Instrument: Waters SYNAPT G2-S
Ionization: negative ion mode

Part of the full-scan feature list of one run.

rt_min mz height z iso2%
10.29 369.169 6.8e2 - -
10.29 830.645 5.5e2 - -
10.29 486.858 4.4e2 - -
10.29 560.791 4.0e2 - -
10.29 816.685 4.0e2 - -
10.29 646.747 3.5e2 - -
10.29 700.684 3.4e2 - -
10.29 174.933 3.2e2 - -
10.29 622.831 2.5e2 - -
10.35 200.857 1.3e3 - -
10.35 212.909 8.4e2 - -
10.35 796.694 6.0e2 - -
10.35 228.881 5.4e2 - -
10.35 544.817 3.6e2 - -
10.35 440.791 3.0e2 - -
10.35 653.785 2.5e2 - -
10.35 330.830 2.0e2 - -
10.35 829.690 1.8e2 - -
10.35 800.624 1.5e2 - -
10.43 321.170 1.5e3 1 -
10.43 145.925 8.9e2 - -
10.43 644.750 7.0e2 - -
10.43 790.751 5.4e2 - -
10.43 424.819 4.2e2 - -
10.43 753.721 3.9e2 - -
10.43 142.928 3.8e2 - -
10.43 837.681 3.5e2 - -
10.43 764.744 2.8e2 - -
10.43 800.704 2.6e2 - -
10.43 137.034 1.9e2 - -
10.43 389.154 1.7e2 - -
10.49 102.957 1.4e3 - -
10.49 670.752 1.0e3 - -
10.49 810.674 9.2e2 - -
10.49 558.793 7.6e2 - -
10.49 532.774 7.6e2 - -
10.49 474.833 6.6e2 - -
10.49 700.704 5.9e2 - -
10.49 712.733 5.1e2 - -
10.49 626.780 4.9e2 - -
10.49 342.873 4.6e2 - -
10.49 678.701 3.0e2 - -
10.49 209.077 2.7e2 - -
10.49 846.650 2.0e2 - -
10.49 238.813 2.0e2 - -
10.49 808.754 1.7e2 - -
10.55 256.900 4.4e2 - -
10.55 830.734 4.3e2 - -
10.55 408.846 3.7e2 - -
10.55 426.833 3.4e2 - -
10.55 578.769 3.2e2 - -
10.55 356.836 2.9e2 - -
10.55 824.624 1.8e2 - -
10.63 158.938 6.1e2 - -
10.63 113.989 5.3e2 - -
10.63 592.739 5.1e2 - -
10.63 328.900 4.4e2 - -
10.63 662.734 3.3e2 - -
10.69 812.667 9.2e2 - -
10.69 490.807 7.8e2 - -
10.69 334.918 5.6e2 - -
10.69 228.884 5.4e2 - -
10.69 244.974 5.2e2 - -
10.69 121.029 3.9e2 - -
10.69 769.691 3.5e2 - -
10.69 802.637 3.2e2 - -
10.69 485.867 2.7e2 - -
10.77 136.891 6.9e2 - -
10.77 730.717 3.9e2 - -
10.82 660.722 6.9e2 - -
10.82 728.707 6.9e2 - -
10.82 101.934 6.2e2 - -
10.82 753.711 4.3e2 - -
10.82 380.830 4.0e2 - -
10.82 608.710 3.5e2 - -
10.82 417.882 3.5e2 - -
10.82 100.925 3.3e2 - -
10.82 716.663 3.3e2 - -
10.82 594.743 2.6e2 - -
10.82 433.856 2.6e2 - -
10.82 832.658 2.4e2 - -
10.82 646.757 2.3e2 - -
10.82 470.886 1.9e2 - -
10.90 726.709 8.6e2 - -
10.90 826.639 7.3e2 1 -
10.90 700.692 6.1e2 - -
10.90 840.763 6.0e2 - -
10.90 606.714 3.3e2 - -
10.90 772.682 2.8e2 - -
10.90 130.957 2.7e2 - -
10.90 815.671 1.8e2 - -
10.90 831.734 1.4e2 - -
10.96 794.694 1.0e3 - -
10.96 354.838 6.3e2 - -
10.96 846.620 4.3e2 - -
10.96 286.849 3.7e2 - -
10.96 401.910 2.7e2 - -
10.96 824.691 2.4e2 - -
10.96 740.743 2.1e2 - -
10.96 669.758 2.0e2 - -
10.96 329.807 1.9e2 - -
11.02 770.685 7.1e2 - -
11.02 734.652 3.2e2 - -
11.02 410.861 2.6e2 - -
11.02 201.857 2.5e2 - -
11.02 191.018 2.1e2 - -
11.02 181.975 2.1e2 - -
11.02 672.752 2.0e2 - -
11.02 382.840 1.9e2 - -
11.10 826.644 7.7e2 - -
11.10 576.764 5.7e2 - -
11.10 756.709 3.8e2 - -
11.10 213.036 3.1e2 - -
11.10 849.629 2.5e2 - -
11.10 730.708 2.2e2 - -
11.10 816.616 2.0e2 - -
11.10 656.779 1.8e2 - -
11.16 838.674 1.1e3 1 -
11.16 402.901 4.2e2 - -
11.16 798.697 4.2e2 - -
11.16 141.923 4.1e2 - -
11.16 324.886 3.9e2 - -
11.16 823.696 3.5e2 - -
11.16 271.062 3.3e2 - -
11.24 265.935 5.6e2 - -
11.24 618.736 5.1e2 - -
11.24 258.915 3.6e2 - -
11.24 396.885 3.1e2 - -
11.24 828.686 2.6e2 - -
11.24 845.620 2.5e2 - -
11.24 848.607 1.9e2 - -
11.24 816.662 1.7e2 - -
11.30 828.641 6.7e2 - -
11.30 220.953 4.7e2 - -
11.30 476.829 4.4e2 - -
11.30 198.944 3.4e2 - -
11.30 817.685 2.6e2 - -
11.37 702.695 5.6e2 - -
11.37 748.687 2.9e2 - -
11.37 414.856 2.6e2 - -
11.37 634.707 2.5e2 - -
11.37 209.079 2.3e2 - -
11.37 803.677 2.0e2 - -
11.37 823.686 1.8e2 - -
11.43 632.711 5.1e2 - -
11.43 249.959 3.8e2 - -
11.43 812.712 2.2e2 - -
11.43 755.711 2.1e2 - -
11.49 250.143 4.7e2 - -
11.49 626.773 4.7e2 - -
11.49 183.011 4.0e2 - -
11.49 470.887 3.9e2 - -
11.49 417.878 2.7e2 - -
11.49 662.723 2.7e2 - -
11.49 801.659 2.1e2 - -
11.49 840.654 2.1e2 - -
11.57 279.160 9.1e2 - -
11.57 158.938 7.1e2 - -
11.57 464.786 4.7e2 - -
11.57 187.096 3.8e2 - -
11.57 425.252 3.7e2 - -
11.57 606.706 2.3e2 - -
11.57 612.798 1.5e2 - -
11.63 254.903 8.5e2 - -
11.63 406.847 7.2e2 - -
11.63 642.753 7.2e2 - -
11.63 812.659 5.6e2 - -
11.63 718.676 3.4e2 - -
11.63 485.864 3.1e2 - -
11.63 317.947 2.6e2 - -
11.63 678.788 2.1e2 - -
11.63 844.654 1.8e2 - -
11.71 770.683 8.9e2 - -
11.71 810.672 6.9e2 - -
11.71 464.795 5.7e2 - -
11.71 492.804 5.6e2 - -
11.71 395.122 4.9e2 - -
11.71 816.678 2.8e2 - -
11.71 430.828 2.8e2 - -
11.77 800.634 2.7e2 - -
11.77 758.666 2.3e2 - -
11.77 648.696 2.3e2 - -
11.77 466.791 2.2e2 - -
11.85 744.681 7.1e2 - -
11.85 676.694 5.6e2 - -
11.85 644.750 4.2e2 - -
11.85 356.833 3.6e2 - -
11.85 808.720 3.4e2 - -
11.85 830.683 2.9e2 - -
11.85 740.741 2.7e2 - -
11.90 379.150 9.0e2 - -
11.90 669.755 3.7e2 - -
11.90 380.825 3.6e2 - -
11.90 258.913 3.1e2 - -
11.90 813.710 2.6e2 - -
11.90 601.770 2.5e2 - -
11.90 659.732 2.1e2 - -
11.90 544.817 1.8e2 - -
11.96 266.930 8.4e2 - -
11.96 239.065 4.6e2 - -
